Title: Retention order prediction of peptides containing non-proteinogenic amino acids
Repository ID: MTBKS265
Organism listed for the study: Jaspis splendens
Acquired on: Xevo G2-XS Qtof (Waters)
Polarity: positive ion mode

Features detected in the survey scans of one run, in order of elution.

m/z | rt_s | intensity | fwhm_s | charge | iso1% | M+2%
731.474 | 577 | 3.4e2 | 5 | - | - | -
433.219 | 577 | 3.8e2 | 1 | - | - | -
1297.465 | 577 | 3.1e2 | 1 | - | - | -
1150.740 | 577 | 5.6e2 | 1 | 2 | 181 | -
149.134 | 577 | 5.0e2 | 1 | - | - | -
182.962 | 577 | 3.7e2 | 1 | - | - | -
777.946 | 577 | 3.7e2 | 1 | - | - | -
1093.614 | 577 | 3.5e2 | 2 | - | - | -
1534.465 | 578 | 5.7e2 | 1 | - | - | -
1562.964 | 578 | 5.7e2 | 1 | 1 | 70 | -
1562.439 | 578 | 5.2e2 | 1 | - | - | -
99.514 | 578 | 5.0e2 | 1 | - | - | -
1553.645 | 578 | 4.7e2 | 2 | - | - | -
1181.204 | 578 | 4.0e2 | 1 | - | - | -
1809.142 | 578 | 3.8e2 | 1 | - | - | -
989.177 | 578 | 3.7e2 | 1 | - | - | -
85.080 | 578 | 3.5e2 | 1 | - | - | -
930.050 | 578 | 3.4e2 | 1 | - | - | -
85.029 | 578 | 3.2e2 | 2 | - | - | -
95.084 | 578 | 2.9e2 | 1 | - | - | -
85.027 | 578 | 4.6e2 | 1 | - | - | -
433.721 | 578 | 4.3e2 | 4 | - | - | -
1178.183 | 578 | 3.3e2 | 1 | - | - | -
797.452 | 578 | 3.3e2 | 3 | - | - | -
1554.294 | 578 | 3.0e2 | 3 | - | - | -
423.362 | 578 | 2.8e2 | 2 | - | - | -
886.755 | 578 | 2.7e2 | 1 | - | - | -
423.718 | 578 | 5.0e2 | 3 | - | - | -
1563.467 | 578 | 4.6e2 | 2 | 1 | 49 | -
351.310 | 578 | 3.8e2 | 1 | - | - | -
127.037 | 578 | 3.4e2 | 2 | - | - | -
399.041 | 578 | 5.8e2 | 2 | - | - | -
1211.859 | 578 | 4.3e2 | 1 | - | - | -
1049.818 | 578 | 3.2e2 | 1 | - | - | -
752.493 | 578 | 3.0e2 | 3 | - | - | -
1790.501 | 578 | 5.3e2 | 1 | - | - | -
1069.708 | 578 | 4.8e2 | 2 | 2 | 97 | -
1535.479 | 578 | 4.8e2 | 1 | - | - | -
326.117 | 578 | 4.0e2 | 3 | - | - | -
1561.958 | 578 | 3.4e2 | 3 | - | - | -
